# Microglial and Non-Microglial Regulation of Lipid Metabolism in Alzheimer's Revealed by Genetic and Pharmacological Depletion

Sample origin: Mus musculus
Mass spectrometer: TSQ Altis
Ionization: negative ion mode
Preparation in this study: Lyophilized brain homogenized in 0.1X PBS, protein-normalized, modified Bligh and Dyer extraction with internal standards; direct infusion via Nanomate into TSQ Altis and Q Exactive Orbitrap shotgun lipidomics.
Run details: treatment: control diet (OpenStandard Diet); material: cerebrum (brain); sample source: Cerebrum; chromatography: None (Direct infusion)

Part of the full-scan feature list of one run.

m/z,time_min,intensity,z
677.7,0.23,6.1e4,-
718.1,0.23,5.9e4,-
983.6,0.23,5.9e4,-
642.3,0.23,5.9e4,-
942.5,0.23,5.5e4,-
783.2,0.23,5.3e4,-
934.1,0.23,3.1e4,-
686.0,0.23,1.4e5,-
628.8,0.23,1.2e5,-
847.9,0.23,9.6e4,-
607.8,0.23,9.3e4,-
642.7,0.23,9.3e4,-
707.8,0.23,8.3e4,-
695.9,0.23,7.9e4,-
661.7,0.23,7.9e4,-
613.6,0.23,7.3e4,-
529.0,0.23,6.8e4,-
998.5,0.23,5.7e4,-
854.4,0.23,5.7e4,-
574.7,0.24,1.3e5,-
851.6,0.24,1.3e5,-
731.5,0.24,1.1e5,-
681.1,0.24,8.9e4,-
655.8,0.24,8.5e4,-
909.9,0.24,8.4e4,-
602.1,0.24,8.1e4,-
655.0,0.24,7.8e4,-
919.4,0.24,7.8e4,-
594.2,0.24,6.8e4,-
995.0,0.24,6.6e4,-
960.0,0.24,5.4e4,1
525.8,0.25,1.1e5,-
566.6,0.25,1.1e5,-
690.4,0.25,1.1e5,-
754.1,0.25,1.1e5,-
856.6,0.25,9.6e4,-
720.0,0.25,9.4e4,-
663.4,0.25,8.3e4,-
777.4,0.25,7.4e4,-
703.9,0.25,6.7e4,-
986.1,0.25,6.4e4,1
509.3,0.25,6.3e4,-
618.4,0.25,6.2e4,-
940.7,0.25,6.2e4,-
971.8,0.25,6.0e4,-
652.5,0.25,5.9e4,-
615.0,0.25,5.8e4,-
967.8,0.25,5.5e4,-
957.1,0.25,5.4e4,-
933.1,0.25,5.0e4,-
511.7,0.25,4.7e4,-
634.9,0.25,4.5e4,-
573.7,0.26,1.3e5,-
643.6,0.26,1.0e5,-
809.3,0.26,9.4e4,-
739.7,0.26,8.5e4,-
741.1,0.26,8.1e4,-
742.0,0.26,8.0e4,-
877.9,0.26,7.2e4,-
960.5,0.26,7.0e4,-
963.5,0.26,6.8e4,1
622.4,0.26,6.7e4,-
972.6,0.26,6.3e4,-
938.3,0.26,6.0e4,-
970.1,0.26,5.3e4,-
898.2,0.26,5.0e4,-
921.1,0.26,4.2e4,-
997.0,0.26,2.5e4,-
685.4,0.27,9.2e4,-
829.5,0.27,8.8e4,-
551.8,0.27,8.1e4,-
636.5,0.27,7.9e4,-
695.3,0.27,7.8e4,-
894.2,0.27,7.7e4,-
856.0,0.27,6.8e4,-
996.3,0.27,6.6e4,-
828.3,0.27,6.3e4,-
978.4,0.27,5.8e4,-
951.6,0.27,5.8e4,-
907.3,0.27,4.3e4,-
659.0,0.28,1.1e5,-
740.6,0.28,1.1e5,-
650.8,0.28,8.6e4,-
944.5,0.28,7.5e4,-
923.4,0.28,7.3e4,-
988.2,0.28,5.9e4,-
966.4,0.28,5.8e4,-
990.0,0.28,4.7e4,-
740.2,0.28,4.5e4,-
946.7,0.28,3.8e4,-
812.6,0.28,1.4e5,1
861.7,0.28,1.1e5,-
899.1,0.28,1.0e5,-
683.7,0.28,7.8e4,-
612.9,0.28,7.2e4,-
910.4,0.28,7.0e4,-
651.6,0.28,6.6e4,-
912.6,0.28,5.7e4,-
983.1,0.28,5.3e4,-
973.4,0.28,4.0e4,-
